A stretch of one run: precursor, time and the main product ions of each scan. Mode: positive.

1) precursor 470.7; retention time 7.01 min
357.5:35 375.5:43 385.5:29 389.5:26 389.5:36 393.5:23 403.5:47 407.6:36 417.6:52 417.6:33 421.6:43 435.6:27 435.6:100 435.6:38 436.6:27 453.6:70 453.7:18 470.7:37 470.7:17

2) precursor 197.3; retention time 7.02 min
55.1:8 67.1:11 79.1:18 81.1:4 81.2:11 85.1:11 91.1:15 93.2:15 95.1:13 95.2:17 105.2:13 119.2:22 121.2:100 123.2:51 133.2:17 137.2:72 151.3:13 165.3:80 179.3:15

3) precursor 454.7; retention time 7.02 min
313.5:29 341.5:34 359.5:40 373.5:27 373.5:41 377.5:28 387.5:37 391.6:27 401.6:49 405.5:33 405.6:35 419.5:58 419.6:100 437.6:47 437.6:84 454.6:35 454.7:50 454.7:19

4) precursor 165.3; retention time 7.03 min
55.1:14 67.1:10 79.1:16 81.1:5 81.2:10 85.1:4 91.1:21 93.2:20 95.1:19 95.2:8 105.2:13 119.2:20 121.2:100 123.2:35 137.2:35 147.2:9 165.3:46 165.3:16 165.3:5

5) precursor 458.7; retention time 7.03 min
331.4:22 345.5:37 363.5:37 373.5:26 377.5:33 391.5:53 395.6:25 405.6:53 405.6:25 409.6:47 423.5:32 423.6:100 423.6:23 424.6:23 441.6:24 441.6:61 458.7:14 458.7:20 458.7:10

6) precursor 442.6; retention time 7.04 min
329.5:27 347.5:36 347.5:31 357.5:27 361.5:32 375.5:27 375.5:42 379.5:29 389.5:50 393.5:33 393.5:37 407.5:58 407.6:100 425.6:49 425.6:57 442.6:30 442.7:12

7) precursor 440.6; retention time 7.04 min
285.4:23 299.4:25 327.4:28 345.5:38 359.5:40 363.5:26 373.5:40 377.5:41 387.5:36 391.5:42 405.5:24 405.6:100 405.6:32 423.5:25 423.6:80 440.6:52

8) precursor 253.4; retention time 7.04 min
121.2:1 133.2:7 134.2:3 145.2:2 147.2:5 161.2:44 162.2:2 173.5:1 175.2:1 189.3:7 189.3:1 193.3:3 193.3:18 194.3:17 221.3:23 253.4:100

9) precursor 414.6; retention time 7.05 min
273.4:35 301.4:39 305.4:29 319.4:56 333.5:35 337.5:52 347.5:45 351.5:51 361.5:39 361.5:32 365.5:64 379.5:100 379.6:68 397.5:75 397.6:28 414.6:40 414.7:35 414.7:32

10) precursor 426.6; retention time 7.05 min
313.4:31 331.4:52 345.5:39 345.5:29 349.5:43 359.5:43 359.5:28 363.5:50 373.5:37 373.5:37 377.5:58 391.5:94 391.6:66 409.6:100 409.6:51 426.6:53 426.7:67

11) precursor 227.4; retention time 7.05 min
67.1:6 79.1:7 95.1:5 107.2:16 121.2:10 129.2:5 131.2:9 145.2:18 149.2:6 155.2:30 163.3:13 173.3:47 181.3:8 191.3:100 209.3:17 227.4:18

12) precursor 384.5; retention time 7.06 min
261.4:33 289.4:54 289.4:35 303.4:41 303.5:36 307.4:56 317.4:38 321.5:58 321.5:33 331.5:42 335.4:68 349.5:100 349.5:68 367.5:97 367.5:68 384.5:50 384.7:24

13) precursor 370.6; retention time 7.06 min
229.3:38 261.4:35 275.4:38 275.4:54 289.4:49 293.4:37 293.4:36 303.4:36 307.5:38 317.5:40 321.5:50 335.4:45 335.5:100 353.5:64 353.5:85 370.6:35

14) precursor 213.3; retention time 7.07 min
55.1:27 55.1:5 67.1:5 79.1:10 81.2:9 85.1:3 91.1:6 93.2:17 107.2:41 111.2:8 117.2:8 125.2:66 135.2:21 153.2:100 163.2:11 173.5:6 181.3:15 199.3:13

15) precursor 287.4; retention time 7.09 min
69.1:10 104.2:38 128.2:100 128.3:16 137.2:13 138.2:22 160.3:21 165.3:17 166.3:39 173.5:30 177.2:7 177.2:6 191.3:16 196.4:17 219.3:28 228.4:17 256.2:27 287.3:7 287.4:15 287.5:23 287.5:45

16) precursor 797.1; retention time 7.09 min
97.5:6 99.7:7 102.6:6 103.9:6 105.8:7 111.4:7 118.2:8 138.0:8 139.4:8 150.8:9 153.2:9 155.2:9 168.2:11 173.5:30 173.5:100 173.6:15 187.5:11 289.4:11 325.4:12 346.6:19 434.8:10 469.7:13 758.0:14 762.2:13 797.1:14

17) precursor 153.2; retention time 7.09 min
55.1:100 55.1:31 67.1:14 79.1:38 81.2:24 83.1:16 85.1:11 91.1:20 93.2:57 95.1:27 97.2:22 107.2:33 111.2:14 125.2:34 125.2:69 135.2:25 146.9:9 146.9:9 153.2:29 153.2:96

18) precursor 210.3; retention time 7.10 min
106.2:6 154.2:100 168.2:2 196.3:24 210.3:30

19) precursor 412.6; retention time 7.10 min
271.4:28 299.4:29 317.5:42 331.5:39 345.5:32 349.5:34 349.5:27 359.5:52 363.5:28 363.5:41 377.5:42 377.5:100 395.5:54 395.6:82 412.6:41 412.6:33 412.7:37

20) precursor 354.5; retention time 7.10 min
88.1:83 175.3:41 203.3:59 220.3:44 248.3:100 259.4:27 259.4:28 277.3:21 277.4:36 280.4:99 319.4:28 319.5:48 322.4:48 337.5:52 337.5:45 354.5:67 354.5:61

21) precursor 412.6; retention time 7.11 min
289.4:32 317.4:34 317.5:46 331.5:51 345.5:40 349.5:40 349.5:49 359.5:44 363.5:37 363.5:46 377.5:50 377.5:96 395.5:73 395.6:100 412.6:35 412.6:35 412.7:49

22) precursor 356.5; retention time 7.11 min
215.3:32 219.3:44 233.3:43 261.4:60 275.4:42 279.3:31 279.4:55 289.4:40 293.4:66 303.4:31 307.4:55 321.5:84 321.5:48 339.5:100 356.5:41 356.6:69 356.6:79

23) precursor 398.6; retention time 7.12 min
257.4:27 261.4:24 275.4:28 285.4:27 303.4:48 317.5:38 321.5:39 331.4:37 335.5:44 345.5:37 349.5:38 363.5:100 363.5:35 381.5:100 398.6:38 398.6:28 398.7:42

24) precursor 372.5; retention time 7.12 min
217.3:19 231.3:23 249.4:22 263.4:21 277.4:34 291.4:21 295.4:25 305.4:26 309.4:28 319.5:19 323.4:34 337.5:56 337.5:29 355.5:41 372.6:62 372.6:100

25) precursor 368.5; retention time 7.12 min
203.3:23 231.3:30 245.4:27 259.4:24 273.4:47 287.4:32 291.4:48 305.4:56 315.4:23 319.4:29 327.4:31 333.5:60 333.5:31 336.5:29 351.5:100 351.5:28 368.5:49

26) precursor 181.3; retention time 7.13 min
55.1:4 67.1:10 71.1:9 79.1:13 81.2:7 93.2:42 95.1:7 95.2:20 105.2:10 107.2:14 117.1:4 119.2:12 121.2:98 123.2:100 135.3:20 140.1:4 145.2:10 163.3:43 181.3:45

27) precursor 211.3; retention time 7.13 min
55.1:12 81.2:24 91.1:20 93.2:15 95.1:100 95.2:16 97.2:27 105.1:26 105.2:18 109.1:3 109.2:21 115.1:4 123.2:7 129.1:4 133.2:23 149.2:29 151.2:32 151.3:20 154.2:10 155.2:21 179.2:23 193.3:24 211.3:39

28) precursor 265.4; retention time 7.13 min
73.1:46 131.2:13 159.2:13 159.3:14 163.2:13 177.3:15 187.3:13 191.3:13 191.3:14 205.2:100 205.3:24 205.3:21 219.4:13 233.3:20 233.3:18 247.4:21 251.3:21 265.4:17 265.4:26

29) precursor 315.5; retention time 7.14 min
61.1:4 69.1:7 71.1:2 81.2:9 87.1:4 95.2:12 97.2:7 105.2:7 109.2:10 115.1:2 119.1:5 119.2:11 131.1:4 143.2:13 149.2:6 161.2:2 165.3:6 189.3:8 189.4:13 231.3:10 249.4:23 267.4:12 281.4:6 315.5:100

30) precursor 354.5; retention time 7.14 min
203.3:27 217.3:23 248.3:55 259.4:23 262.4:27 277.4:32 280.4:62 294.4:23 305.4:24 319.5:55 322.4:43 337.5:40 337.5:48 354.5:51 354.5:33 354.6:100

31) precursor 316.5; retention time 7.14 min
115.2:5 125.2:9 143.2:6 149.2:9 189.3:23 203.3:22 207.3:12 221.3:17 231.3:42 235.4:8 249.4:100 250.4:8 263.4:15 267.4:56 281.4:24 299.4:17 316.5:63 316.5:57

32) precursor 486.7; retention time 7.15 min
110.2:83 173.5:42 361.5:34 375.5:46 393.5:35 393.5:52 403.5:40 407.5:33 407.6:41 421.6:74 435.6:66 435.6:38 436.6:32 439.6:53 453.6:45 453.6:100 453.7:42 470.8:35 471.7:40

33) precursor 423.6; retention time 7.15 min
299.4:18 343.5:20 345.5:26 361.5:24 371.5:24 389.5:20 389.5:62 391.5:18 392.5:29 405.6:26 406.6:33 406.6:24 407.5:30 407.6:68 423.5:20 423.6:44 423.7:13 423.7:100

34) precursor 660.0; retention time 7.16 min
95.1:1 104.1:1 109.1:1 119.0:1 173.5:6 176.3:11 177.3:2 191.9:1 206.3:4 234.3:2 369.5:1 402.4:1 443.0:1 529.7:1 529.7:1 547.7:1 575.7:1 579.8:1 585.9:1 585.9:22 586.9:8 607.8:1 628.9:1 659.9:2 659.9:2 660.0:100

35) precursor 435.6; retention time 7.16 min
120.2:29 329.5:31 355.5:31 357.5:33 373.5:36 385.5:29 401.6:67 403.5:41 404.5:29 417.6:49 418.6:38 418.6:36 419.6:71 435.6:42 435.6:100 435.6:98 435.7:95 435.7:16

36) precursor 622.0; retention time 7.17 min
87.1:21 89.1:100 95.1:7 113.2:8 117.2:91 118.2:15 133.2:91 161.2:9 173.5:52 177.3:37 191.3:7 199.3:16 221.4:24 221.9:9 229.9:8 251.9:8 569.8:8 572.7:10 573.7:8 587.8:10 587.8:17 590.8:10 604.8:9 605.8:8 614.0:9 621.9:11 621.9:15 622.0:37

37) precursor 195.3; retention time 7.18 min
55.1:6 69.1:6 71.1:43 72.0:6 73.0:11 79.1:45 89.1:33 93.2:53 95.1:71 95.2:59 99.1:47 107.2:42 114.1:35 119.2:42 121.2:45 132.1:21 135.2:20 135.2:51 135.3:100 138.2:36 155.1:8 163.2:13 177.3:44 195.3:49 195.3:39

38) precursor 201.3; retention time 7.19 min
67.1:4 79.1:11 81.2:15 95.2:35 105.2:24 123.2:100 133.2:6 141.2:4 151.2:80 169.3:3 183.3:7 187.3:2

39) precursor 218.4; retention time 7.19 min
79.1:5 81.2:8 95.2:17 105.2:15 123.2:66 133.2:5 141.2:4 151.2:100 169.3:6 183.3:29 187.3:6 201.3:13

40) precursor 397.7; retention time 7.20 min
275.4:4 279.5:53 280.5:8 285.4:5 297.5:25 303.4:6 317.5:8 331.4:5 335.5:8 345.5:7 349.5:6 363.5:17 363.5:7 379.6:13 380.6:6 381.5:15 397.7:100

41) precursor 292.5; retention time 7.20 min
58.1:13 91.1:44 173.3:3 173.5:3 187.3:3 200.4:28 215.3:4 233.3:4 233.3:5 247.4:3 251.3:3 260.3:3 275.4:4 292.4:3 292.5:5 292.5:100 292.6:3

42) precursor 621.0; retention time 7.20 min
87.1:2 89.1:5 117.2:100 118.2:6 133.2:4 161.2:11 620.8:3 621.0:31

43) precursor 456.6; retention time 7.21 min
317.5:22 331.4:23 345.5:40 363.5:42 373.5:26 377.5:31 381.5:21 391.5:53 395.6:29 405.6:41 409.6:51 423.5:29 423.6:100 423.6:25 424.6:24 441.6:57

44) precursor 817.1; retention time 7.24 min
98.0:3 99.7:3 105.1:3 107.8:2 123.2:3 127.6:3 128.0:3 159.6:4 161.2:4 173.3:4 173.5:100 206.2:4 246.8:4 254.0:4 259.0:5 405.6:6 817.2:8 817.3:6

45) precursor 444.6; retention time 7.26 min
289.4:22 303.4:29 321.5:25 331.4:36 335.4:26 349.5:51 363.5:32 367.5:30 377.5:60 381.5:35 391.5:38 391.6:28 395.5:58 409.6:100 409.6:45 427.6:58 444.7:25 444.7:28 444.8:18

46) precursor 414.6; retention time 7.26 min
273.4:32 291.4:30 301.4:34 319.4:50 333.5:37 337.5:48 347.5:47 347.5:32 351.5:41 361.5:46 365.5:61 379.5:100 379.6:63 397.5:81 397.6:34 414.6:30 414.7:31 414.7:32

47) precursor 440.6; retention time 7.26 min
71.1:5 85.1:3 103.1:100 113.1:62 114.1:3 131.2:18 149.2:3 163.2:41 185.3:5 243.3:23 261.3:10 293.4:13 327.4:5 345.5:6 359.5:5 363.5:5 373.5:6 377.5:7 387.5:5 391.5:8 405.6:14 405.6:7 423.6:13 423.6:5 440.6:7 440.7:3

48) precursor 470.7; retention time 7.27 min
299.4:29 359.5:41 377.5:48 377.5:41 387.5:33 391.6:39 405.5:40 405.6:58 409.6:37 419.6:58 423.5:40 423.6:46 437.6:71 437.6:100 455.6:39 455.6:45

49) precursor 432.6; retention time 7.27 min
277.4:27 291.4:32 305.4:35 319.4:40 323.4:27 337.5:61 347.5:36 351.5:28 351.5:38 365.5:68 369.5:41 379.5:36 383.5:60 397.5:88 415.6:29 432.6:32 432.7:100 432.7:53

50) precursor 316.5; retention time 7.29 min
214.4:9 229.4:16 230.4:1 316.5:100

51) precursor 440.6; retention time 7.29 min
71.1:6 85.1:4 103.1:100 113.1:59 114.1:4 131.2:14 163.2:32 173.5:7 243.3:20 261.3:5 293.4:11 317.5:8 345.5:12 359.5:13 363.5:11 373.5:14 377.5:14 387.5:12 391.5:17 405.6:30 405.6:14 423.6:26 423.6:8 440.6:14 440.7:5

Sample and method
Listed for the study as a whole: Synechococcus, environmental samples
Acquired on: Orbitrap ID-X
Study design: Interlaboratory comparison of LC-MS analysis of marine dissolved organic matter and algal extracts. Samples include algal extracts (A), a mixture (M), and dilutions/mixtures thereof, with blanks and QC mixes measured in triplicate in positive mode.
Sample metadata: material: marine dissolved organic matter; method: Orbitrap ID-X, positive mode, MS2; extract: PPL solid-phase extraction
Dataset: DOM Interlab-LCMS 2021 - lab13
